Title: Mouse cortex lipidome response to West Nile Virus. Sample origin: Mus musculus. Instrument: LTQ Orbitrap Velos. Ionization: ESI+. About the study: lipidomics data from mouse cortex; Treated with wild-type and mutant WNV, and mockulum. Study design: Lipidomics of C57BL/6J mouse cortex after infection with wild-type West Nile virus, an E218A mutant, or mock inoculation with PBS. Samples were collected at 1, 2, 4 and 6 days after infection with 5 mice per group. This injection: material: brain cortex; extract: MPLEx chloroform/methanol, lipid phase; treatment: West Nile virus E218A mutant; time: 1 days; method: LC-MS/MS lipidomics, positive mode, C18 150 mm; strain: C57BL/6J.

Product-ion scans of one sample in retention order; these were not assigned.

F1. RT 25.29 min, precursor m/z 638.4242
  582.2382,100
  526.1784,33
  194.0206,27
  372.1197,26
  354.1897,20
  298.0839,18
  353.1869,15
  582.3169,13
  398.1360,13
  525.1732,13
  581.2347,12
  393.0865,10
  416.2540,8
  394.0877,8

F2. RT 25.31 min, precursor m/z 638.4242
  582.2813,100
  581.2948,11
  372.1786,10
  620.4791,8
  540.4827,8
  298.0515,7
  526.3649,7
  583.3411,5
  354.2661,3
  218.0569,3
  342.2020,2
  558.5575,2

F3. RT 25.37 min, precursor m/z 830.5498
  812.5391,100
  830.5535,66
  794.5396,31
  183.9604,25
  672.4185,10
  743.4502,4
  813.5715,4
  673.4668,4
  496.3262,3
  644.4557,3
  611.4854,2

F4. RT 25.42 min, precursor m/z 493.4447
  171.1486,100
  154.1220,46
  265.0900,21
  128.9527,8
  141.1273,7
  435.3959,6
  123.1154,5
  418.3674,5
  370.2750,4
  357.7672,3
  154.1842,3
  245.0278,3
  401.8827,3
  183.9906,3

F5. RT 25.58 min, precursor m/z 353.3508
  281.2290,100
  335.2767,91
  283.3032,54
  295.1716,28
  245.2542,28
  279.2287,17
  207.2306,14
  308.2654,14
  179.0777,14
  307.1308,11
  165.1570,11
  223.2727,9
  193.2246,8
  221.7951,8

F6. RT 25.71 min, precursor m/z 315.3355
  297.2285,100
  298.1419,47
  241.1324,41
  259.1544,39
  212.9000,33
  271.2317,26
  100.0381,22
  256.1349,18
  163.1319,18
  166.9573,18
  251.3041,18
  130.0381,16
  140.9759,15
  273.2534,15

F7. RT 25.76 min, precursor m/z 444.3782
  444.3835,100
  176.9918,91
  311.2972,33
  174.9994,23
  266.9073,18
  382.4101,17
  91.0171,17
  95.0853,17
  272.2622,16
  95.9628,13

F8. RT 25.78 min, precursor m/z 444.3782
  427.3319,100
  399.3594,91
  381.3474,59
  426.2649,34
  386.2461,13
  222.1617,9
  429.3212,9
  428.2591,9
  176.9955,8
  387.2277,8
  398.1855,7
  357.1026,6
  255.3201,5
  365.3692,4

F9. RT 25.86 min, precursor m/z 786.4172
  768.4086,100
  548.3273,69
  220.9841,16
  743.3729,13
  239.0710,12
  769.4771,9
  786.4109,8
  645.4364,6
  203.9709,2
  341.3593,2
  565.4306,2

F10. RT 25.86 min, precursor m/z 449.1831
  294.3148,100
  295.3183,51

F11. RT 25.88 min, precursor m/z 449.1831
  242.9975,100
  295.2920,50
  417.1653,23
  294.3124,11
  393.0517,10
  146.9827,6
  431.3846,5

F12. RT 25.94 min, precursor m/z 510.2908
  449.2387,100
  510.2912,62
  167.9792,48
  467.2491,4

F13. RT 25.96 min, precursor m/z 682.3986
  637.3401,100
  581.2780,50
  353.1868,28
  525.2161,7
  297.1243,2

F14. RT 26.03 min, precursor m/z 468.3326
  296.3212,100
  294.3145,56
  314.3315,45
  295.3180,32
  450.3231,31
  468.3338,24
  312.3250,18
  394.2971,16
  313.3285,13
  393.2965,4

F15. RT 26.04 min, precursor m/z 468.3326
  450.3249,100
  449.3335,21
  314.3354,17
  313.3339,10
  312.3257,7
  448.3672,5
  425.3167,4
  296.3028,2

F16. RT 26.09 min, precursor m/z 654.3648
  610.4741,100
  595.3884,89
  364.1864,85
  611.3600,82
  593.2823,77
  229.1937,76
  316.3157,72
  223.1537,72
  530.5109,69
  347.1902,58
  618.5351,58
  398.3465,57
  388.0881,54
  531.6953,54

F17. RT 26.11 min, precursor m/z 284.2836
  267.2271,100
  266.2207,88
  248.2301,52
  249.2390,49
  247.2164,8
  171.1681,5
  185.2148,4
  136.1705,4
  164.2134,4
  150.1044,3
  170.1641,3
  125.1622,3
  142.0856,3
  178.1364,3

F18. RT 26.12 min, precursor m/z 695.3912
  353.1862,100
  581.2773,78
  637.3396,68
  525.2111,24
  184.0726,19
  165.0305,16
  297.1235,12
  596.4327,10
  438.2096,8
  168.0422,8
  241.0620,7
  211.0945,7
  428.1445,6
  161.1501,5

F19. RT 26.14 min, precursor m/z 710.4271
  637.3398,100
  581.2773,40
  353.1862,21
  710.4307,11
  569.4182,7
  525.2135,4
  189.1270,4
  121.0648,2
  171.1160,2
  184.0723,2

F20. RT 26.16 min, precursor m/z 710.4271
  637.3397,100
  612.5836,8
  652.2987,3
  450.1895,2

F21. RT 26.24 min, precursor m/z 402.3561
  269.2238,100
  174.1439,66
  384.3734,18
  156.1353,9
  233.0525,7
  385.2187,5
  373.3322,4
  347.2787,4
  283.3563,4

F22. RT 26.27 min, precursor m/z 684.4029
  639.3462,100
  583.2844,56
  354.1900,26
  582.2812,19
  355.1929,18
  353.1869,13
  543.4028,12
  638.3428,11
  527.2224,9
  359.0276,7
  526.2201,5
  165.0307,4
  355.0696,3
  341.0163,2

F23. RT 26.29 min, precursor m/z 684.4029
  639.4176,100
  543.4377,93
  429.0731,59
  628.3112,20
  666.6293,18
  638.2242,14
  640.3506,13
  421.1505,12
  665.8599,11
  641.3738,9
  346.2435,7
  416.2495,7
  539.5558,7
  445.1861,7

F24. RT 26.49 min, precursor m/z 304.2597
  287.2124,100
  286.2918,73
  269.2766,29
  259.1242,18
  177.2230,7
  133.0897,7
  258.3088,6
  136.0997,6
  271.7126,6
  168.1888,5
  256.1452,5
  147.0854,5
  149.0842,4
  233.1825,4

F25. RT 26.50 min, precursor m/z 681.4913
  681.4951,100
  663.4391,62
  397.0981,15
  376.9933,11
  341.3637,10
  443.1049,9
  359.3624,8
  637.3818,8
  327.2414,7
  449.2092,7
  613.6480,6
  626.3154,6
  596.3151,6
  587.5732,5

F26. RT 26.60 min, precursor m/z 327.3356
  250.9316,100
  281.2229,67
  309.3113,61
  253.2397,19
  310.2622,17
  263.2033,16
  239.2736,15
  282.1083,15
  271.3107,10
  292.2828,10
  242.2161,9
  267.0855,7
  177.0910,7
  297.2188,6

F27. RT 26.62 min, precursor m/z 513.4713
  230.1592,100
  495.3074,45
  468.4290,27
  496.4318,25
  450.3635,16
  428.1180,12
  455.2721,11
  457.2881,10
  209.0338,8
  327.1823,7
  291.1960,6
  477.6770,6
  385.3720,5
  483.3335,5

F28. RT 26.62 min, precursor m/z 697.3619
  637.3031,100
  577.5181,48
  599.4988,48
  120.9657,16
  638.3011,9
  556.4079,5
  525.1812,4
  109.1006,4
  95.0853,4
  653.3704,3
  679.6913,3
  146.9827,3
  385.2095,3
  694.3008,3

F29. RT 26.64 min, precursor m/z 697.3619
  599.5432,100
  637.3661,17
  577.4496,11
  679.4907,10
  654.4308,9
  458.0847,7
  598.5919,7
  641.7783,4
  617.5284,4
  619.2512,4
  518.3094,4
  621.4484,4
  651.4701,3
  680.3891,3

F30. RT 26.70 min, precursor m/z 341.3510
  285.2074,100
  323.3177,93
  309.1916,64
  209.0461,64
  224.0817,44
  284.1740,43
  278.2709,41
  325.3817,39
  81.1082,35
  103.0441,28
  128.9596,28
  212.9481,25
  97.1048,25
  291.0490,24

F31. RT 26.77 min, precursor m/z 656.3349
  597.6315,100
  558.5220,77
  425.4803,64
  541.4670,57
  638.6134,51
  613.2755,47
  639.4451,40
  433.4244,38
  247.1075,35
  236.0767,31
  355.1044,30
  171.1101,26
  592.5175,24
  201.0668,23

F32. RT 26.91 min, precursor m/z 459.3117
  441.2806,100
  233.0256,60
  442.2871,39
  204.0055,20
  403.1380,10
  320.2670,8
  443.2198,6
  388.3991,6
  376.1093,4
  423.3972,4
  249.0606,4
  206.0490,4
  399.3141,3
  205.1082,3

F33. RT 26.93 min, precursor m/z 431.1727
  98.9840,100
  208.9525,34
  431.1731,19
  210.9495,16
  161.0358,15
  179.0463,7
  320.9184,6
  225.0068,3
  318.9211,3
  243.0170,2
  361.0263,2
  375.1112,2

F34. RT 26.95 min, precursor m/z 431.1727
  320.8543,100
  318.8735,57
  413.2064,11
  208.8304,9
  375.1474,8
  342.9536,6
  210.9583,5
  160.9875,3
  320.1387,3
  414.3648,3
  224.9664,2
  311.2356,2

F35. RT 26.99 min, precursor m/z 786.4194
  768.4224,100
  548.3291,75
  220.9908,16
  769.4182,12
  743.4032,12
  239.0847,11
  645.4615,6
  204.0332,3
  663.4659,3
  341.2526,2

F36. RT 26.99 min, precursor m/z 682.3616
  638.3023,100
  582.2356,22
  133.0858,10
  581.2386,8
  227.2007,6
  578.4991,6
  253.2852,6
  537.6194,5
  547.6928,5
  646.1069,5
  394.7532,5
  582.3052,5
  177.1099,5
  231.9962,5

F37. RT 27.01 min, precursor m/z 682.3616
  665.4228,100
  664.4312,26
  646.5760,23
  585.4250,22
  605.1425,18
  638.5008,18
  627.3633,17
  623.4709,17
  640.4416,15
  404.2746,15
  598.0998,14
  529.4362,12
  249.0187,12
  387.9395,11

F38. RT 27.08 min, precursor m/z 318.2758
  300.2706,100
  273.2671,97
  301.2336,74
  208.9404,46
  232.8752,26
  286.2529,24
  135.1392,21
  204.2062,21
  263.1517,21
  227.2495,20
  299.3633,18
  121.0792,16
  152.0798,16
  258.2281,15

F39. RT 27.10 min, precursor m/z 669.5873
  669.5773,100
  613.4842,14
  651.4834,13
  441.3647,12
  571.5946,10
  652.2941,8
  369.2812,7
  626.5216,7
  590.4399,7
  632.2231,7
  549.9362,6
  633.6556,6
  582.4510,6
  329.3088,6

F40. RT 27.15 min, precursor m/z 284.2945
  266.2064,100
  267.2039,76
  248.1991,58
  249.2039,40
  265.2758,5
  247.1558,4
  199.1526,4
  152.1343,3
  150.1222,3
  185.1621,3
  143.1155,3
  213.2389,3
  171.1202,3
  149.1270,3

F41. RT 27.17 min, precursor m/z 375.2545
  358.1895,100
  292.2383,41
  206.0100,27
  170.0709,16
  319.0894,6

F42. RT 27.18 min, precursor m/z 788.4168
  770.4285,100
  548.3348,57
  771.3693,12
  745.3690,11
  550.2789,11
  223.0518,11
  549.3451,10
  241.0481,9
  647.5386,5
  665.5070,4
  565.3327,2
  341.3394,2
  206.0308,2
  753.4065,2

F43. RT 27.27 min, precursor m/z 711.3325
  613.5107,100
  693.6637,49
  652.4047,34
  493.3495,31
  388.1154,26
  654.8875,26
  667.5159,25
  651.1885,24
  590.7429,23
  612.6830,20
  543.2797,19
  442.1420,19
  694.8014,18
  470.1570,17

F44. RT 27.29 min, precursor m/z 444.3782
  427.2421,100
  426.2640,59
  381.2867,35
  399.2382,29
  360.2030,15
  226.2309,14
  188.1271,14
  385.1783,13
  311.3575,12
  428.1983,12
  400.4433,11
  306.1067,9
  233.0506,8
  412.4008,8

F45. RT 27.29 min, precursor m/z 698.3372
  598.2215,100
  654.2836,82
  542.1585,36
  597.2178,21
  541.1559,14
  653.2750,6
  329.0956,6
  330.0987,5
  409.0640,4
  386.1599,3
  579.5299,3
  99.0261,3

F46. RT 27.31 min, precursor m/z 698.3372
  654.2434,100
  600.7075,48
  601.6758,18
  465.3003,16
  598.1904,14
  680.6484,11
  655.5911,11
  388.8822,10
  656.3054,10
  371.2604,10
  682.6072,10
  689.6786,9
  643.6332,8
  638.0676,8

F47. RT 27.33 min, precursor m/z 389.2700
  372.2420,100
  306.2827,43
  206.0002,27
  170.0846,8
  250.2745,4

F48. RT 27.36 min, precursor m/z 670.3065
  635.6386,100
  341.3402,99
  572.2764,95
  219.0216,66
  653.4272,65
  529.4477,56
  430.3761,48
  663.7805,46
  339.2468,41
  574.2552,38
  377.4047,38
  553.0828,37
  289.1967,35
  482.4697,34

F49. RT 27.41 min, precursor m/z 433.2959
  433.2975,100
  415.2871,43
  233.0836,16
  98.9841,16
  210.9498,5
  334.2290,4
  208.9527,4
  416.2716,4
  204.0571,4
  178.0415,3
  222.0675,2
  397.3206,1
  212.2368,1
  320.9188,1

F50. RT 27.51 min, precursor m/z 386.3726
  330.2124,100
  370.2318,99
  97.0649,96
  206.0730,95
  368.3361,66
  325.3327,64
  204.0550,58
  179.1300,53
  104.0700,52
  123.1159,52
  337.7176,42
  256.1815,41

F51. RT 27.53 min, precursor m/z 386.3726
  330.2804,100
  368.2639,63
  369.2936,44
  273.2777,37
  314.1989,29
  326.7029,25
  162.9716,25
  185.1125,21
  219.0999,20
  245.2668,19
  241.2727,18
  223.1194,17
  336.1475,16
  331.2009,16

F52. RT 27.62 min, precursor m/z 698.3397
  597.2184,100
  653.2797,79
  541.1552,36
  369.1815,11
  329.0959,9
  191.1424,6
  599.4989,5
  577.5173,4
  409.0623,4
  578.5178,3
  600.5091,3
  120.9654,3
  485.0957,2
  385.1581,2

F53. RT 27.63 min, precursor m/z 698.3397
  599.5273,100
  653.3813,100
  600.5545,27
  642.3121,11
  680.7342,9
  557.5266,7
  577.5356,6
  508.4648,6
  578.5867,5
  432.2647,4
  296.1793,3
  628.3198,3
  679.8434,3
  655.7350,3

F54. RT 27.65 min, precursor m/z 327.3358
  311.2602,100
  251.0722,16
  253.1833,3
  137.1628,2
  263.0992,2

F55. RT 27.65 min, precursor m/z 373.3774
  357.1362,100
  187.0958,10
  111.0440,9
  340.1751,6
  287.0040,5
  109.1008,4
  199.0602,4
  298.1293,4
  128.9530,3
  121.1009,3
  101.0598,3
  284.2592,3
  371.2768,3
  147.0822,3

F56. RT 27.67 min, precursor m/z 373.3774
  357.0732,100
  355.3849,39
  187.1214,35
  356.1786,27
  227.1499,23
  287.9836,13
  283.3401,13
  343.3509,11
  328.3386,9
  285.1073,9
  273.1190,8
  179.0793,8
  313.3564,8
  213.2200,7

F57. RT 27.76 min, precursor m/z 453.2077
  408.1862,100
  325.2620,45
  435.3982,30
  278.2587,22
  407.2828,8
  393.2157,8
  312.3057,7
  411.2118,6
  397.1581,6
  357.3313,5
  335.2828,4
  263.0457,4
  379.1443,4
  245.1196,4

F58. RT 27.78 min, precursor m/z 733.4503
  184.0728,100
  191.1424,60
  185.0759,17
  135.0795,13
  175.1102,9
  733.4417,9
  555.3472,7
  264.1808,7
  133.8329,7
  449.2277,6
  451.3053,6
  361.7108,6
  179.9248,6
  576.7431,6

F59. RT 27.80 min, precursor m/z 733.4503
  184.0472,100
  696.7244,60
  690.8834,56
  689.3990,50
  635.5358,47
  670.5475,39
  646.3268,31
  467.2428,25
  715.5059,24
  658.7261,24
  607.0284,23
  647.8770,22
  436.3939,21
  592.7053,21

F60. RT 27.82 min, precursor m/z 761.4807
  191.1424,100
  184.0728,53
  151.0749,31
  207.1372,27
  135.0799,10
  185.0763,6
  149.0956,5
  163.1477,3
  452.2169,3
  165.0905,2
  189.1263,2

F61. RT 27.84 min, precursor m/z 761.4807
  716.4180,100
  698.3942,81
  660.4348,11
  548.1309,9
  207.0362,8
  410.1690,7
  642.3670,6
  184.0007,5
  743.5061,4
  604.3180,3
  508.3355,3
  717.2582,2
  555.2527,2
  219.1139,2

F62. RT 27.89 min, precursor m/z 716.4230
  410.0679,100
  548.1789,62
  207.0235,54
  660.3187,38
  604.2693,21
  191.0824,13
  508.2188,10
  698.4093,7
  285.0905,7
  151.0102,5
  165.0996,4
  546.2139,4
  510.3004,4
  661.0626,4

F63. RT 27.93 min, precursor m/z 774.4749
  756.5010,100
  774.4634,73
  731.6201,17
  498.4480,11
  674.6251,11
  633.4583,10
  183.9501,10
  716.5656,10
  738.6885,9
  497.3730,8
  534.2802,8
  711.5865,7
  676.6545,7
  532.7748,6

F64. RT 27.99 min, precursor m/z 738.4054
  548.2743,100
  720.5045,5
  213.0182,5
  549.2493,5
  530.2888,4
  532.3026,3
  682.4166,2
  695.3557,2
  694.4089,2

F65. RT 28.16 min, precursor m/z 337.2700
  307.3065,100
  281.2753,57
  319.3300,34
  280.2897,24
  264.2102,12
  263.2553,12
  295.2143,11
  277.3296,8
  290.6885,7
  320.3780,7
  195.2284,7
  249.1464,7
  301.2146,7
  282.3157,6

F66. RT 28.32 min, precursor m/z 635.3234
  523.1995,100
  219.1735,87
  467.1368,55
  579.2620,55
  163.1112,42
  271.2048,34
  279.1138,27
  361.0951,24
  335.1758,20
  215.1423,17
  635.3226,15
  241.1943,14
  223.0511,11
  617.3701,9

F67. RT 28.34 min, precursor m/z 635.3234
  579.3292,100
  523.1774,20
  219.1456,13
  241.1582,10
  617.5544,7
  271.1871,6
  467.1750,4
  335.2054,3

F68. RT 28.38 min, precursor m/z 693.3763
  675.5906,100
  558.8979,68
  437.4211,67
  649.5246,65
  409.2856,48
  613.3065,47
  608.2937,45
  311.3853,40
  650.4411,39
  651.3931,38
  641.7499,36
  670.9731,34
  634.9063,29
  633.3197,26

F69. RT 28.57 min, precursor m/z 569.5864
  285.2974,100
  286.3002,46
  284.2946,44
  285.1812,12
  233.0834,12
  130.1580,7
  416.7333,5
  201.2112,5
  129.0480,4
  128.9539,4
  272.8478,4
  395.9000,4
  355.0747,3

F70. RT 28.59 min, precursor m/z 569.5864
  285.2612,100
  286.2495,56
  284.2563,51

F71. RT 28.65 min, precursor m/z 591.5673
  573.5443,100
  574.4916,57
  308.2220,43
  307.3366,30
  533.1794,19
  505.3901,17
  582.3685,15
  284.3026,13
  506.3016,12
  306.2754,12
  450.0904,12
  560.7462,11
  556.4666,10
  367.3209,10

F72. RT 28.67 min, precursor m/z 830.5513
  812.5723,100
  184.0097,13
  496.3506,10
  794.6460,8
  771.5927,7
  362.2448,4
  732.6272,2
  634.6004,2
  770.8224,2
  813.6073,2

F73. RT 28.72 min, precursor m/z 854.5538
  836.5371,100
  818.6031,17
  811.3617,13
  184.0471,13
  795.5193,10
  713.5392,8
  731.6042,6
  496.3048,5
  478.4274,4
  793.5621,4
  756.5674,3
  752.6012,3
  794.5157,3
  636.3694,2

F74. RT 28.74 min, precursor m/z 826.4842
  184.0729,100
  767.4150,30
  643.4218,16
  303.1253,7
  684.3408,6
  505.3068,4
  220.0518,4
  750.3890,4
  206.0727,3
  341.3039,3
  826.4867,2
  124.9996,2
  104.1069,2
  447.2857,2

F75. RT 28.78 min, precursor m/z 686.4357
  545.5194,100
  668.5484,31
  623.7091,28
  631.2350,18
  546.3240,17
  501.2909,14
  402.3562,13
  678.8986,10
  373.1189,10
  507.6786,8
  169.0804,8
  340.3002,7
  447.3207,7
  598.9348,7

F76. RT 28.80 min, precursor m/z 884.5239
  866.6006,100
  797.4935,37
  699.5160,31
  865.5609,28
  848.5419,27
  847.5750,24
  852.5941,10
  184.0117,10
  761.5441,9
  743.5819,9
  825.5502,7
  681.6351,6
  717.5028,6
  841.6176,5

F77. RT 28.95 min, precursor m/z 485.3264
  467.3023,100
  233.0347,72
  468.4198,19
  203.9487,15
  346.2604,12
  449.5123,7
  402.3363,6
  414.2166,5
  168.1046,5
  205.9205,5
  234.0923,3
  469.4075,3
  249.0935,3
  427.2325,3

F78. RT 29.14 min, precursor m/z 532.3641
  375.1709,100
  431.2334,91
  489.2939,53
  487.2958,30
  213.1244,25
  191.1426,12
  471.2840,8
  369.3339,6
  110.0599,6
  319.1097,4
  120.9659,3
  128.9529,2
  264.0618,2

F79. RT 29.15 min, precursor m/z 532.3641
  487.2681,100
  431.2462,28
  471.3361,11
  489.2876,8
  514.4097,4

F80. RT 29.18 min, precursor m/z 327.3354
  98.9840,100
  233.0354,14
  174.9922,13
  215.0692,13
  153.0701,8
  95.0853,5
  309.2250,5
  164.9196,5
  229.1029,5
  109.1006,4
  133.0849,4
  181.0158,4
  305.2186,4
  305.0167,3

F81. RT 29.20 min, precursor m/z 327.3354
  250.9156,100
  267.1437,23
  309.2552,22
  281.1783,12
  174.9813,10
  295.0646,5
  215.0866,5
  265.2245,5
  253.2755,4
  269.1945,4
  291.2506,4
  310.1341,4
  292.2297,4
  197.1378,4

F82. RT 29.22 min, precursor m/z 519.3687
  418.2493,100
  362.1870,91
  474.3122,31
  501.3230,7
  306.1252,4

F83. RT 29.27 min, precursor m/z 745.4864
  700.3821,100
  644.2815,89
  191.0246,59
  532.1240,37
  588.2814,35
  410.2120,30
  554.2758,30
  555.2404,23
  699.2274,8
  508.3454,7
  325.2570,6
  466.1559,5
  647.6274,5
  452.3330,3

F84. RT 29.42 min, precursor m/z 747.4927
  747.4887,100
  191.1424,60
  649.5121,34
  192.1456,34
  463.2186,31
  184.0727,23
  465.2335,10
  627.5297,9
  341.3037,9
  135.0795,8
  556.2621,8
  120.9658,8
  193.1487,6
  124.9374,5

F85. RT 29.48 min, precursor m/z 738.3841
  548.4025,100
  639.6692,27
  597.5174,17
  694.5470,17
  614.6333,17
  719.5601,13
  496.2461,12
  683.3455,12
  530.0558,8
  654.7262,8
  657.8210,8
  508.4216,8
  695.6012,7
  682.6006,7

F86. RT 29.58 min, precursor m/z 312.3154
  295.2441,100
  277.2598,46
  294.2806,8
  275.2682,5
  276.2786,4
  228.2131,3
  242.2135,3
  227.2364,2
  199.1324,2

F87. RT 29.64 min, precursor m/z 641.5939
  641.5897,100
  623.5677,52
  582.4310,32
  500.5154,20
  341.2891,18
  624.5085,15
  443.1779,10
  554.3240,10
  518.3344,10
  547.4612,10
  560.7409,10
  340.2783,10
  567.2806,9
  283.1020,8

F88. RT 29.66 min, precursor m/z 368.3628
  350.3401,100
  351.2312,41
  336.3393,27
  284.2925,20
  310.2395,20
  308.2273,16
  333.3841,15
  338.3571,14
  200.0429,14
  332.3566,13
  309.2497,12
  327.1242,12
  323.1965,11
  278.2620,10

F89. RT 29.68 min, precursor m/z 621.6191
  311.3148,100
  310.3553,61
  536.3058,56
  603.2233,45
  542.3622,25
  540.4916,22
  545.7678,22
  246.1842,22
  333.0933,21
  281.1201,21
  587.3549,21
  562.6005,18
  578.1556,18
  263.1815,17

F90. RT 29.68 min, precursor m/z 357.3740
  287.0057,100
  115.0386,80
  285.0094,20
  286.0090,18
  128.9529,17
  288.0064,12
  161.8267,5
  196.8111,4
  184.0810,4
  336.7083,4

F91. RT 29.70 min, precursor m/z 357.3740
  339.1951,100
  268.9166,92
  245.1604,67
  283.2282,37
  115.0289,30
  312.2264,29
  315.1584,23
  255.1379,23
  132.9956,18
  273.1285,16
  341.2412,14
  270.1182,12
  301.2927,12
  258.9814,12
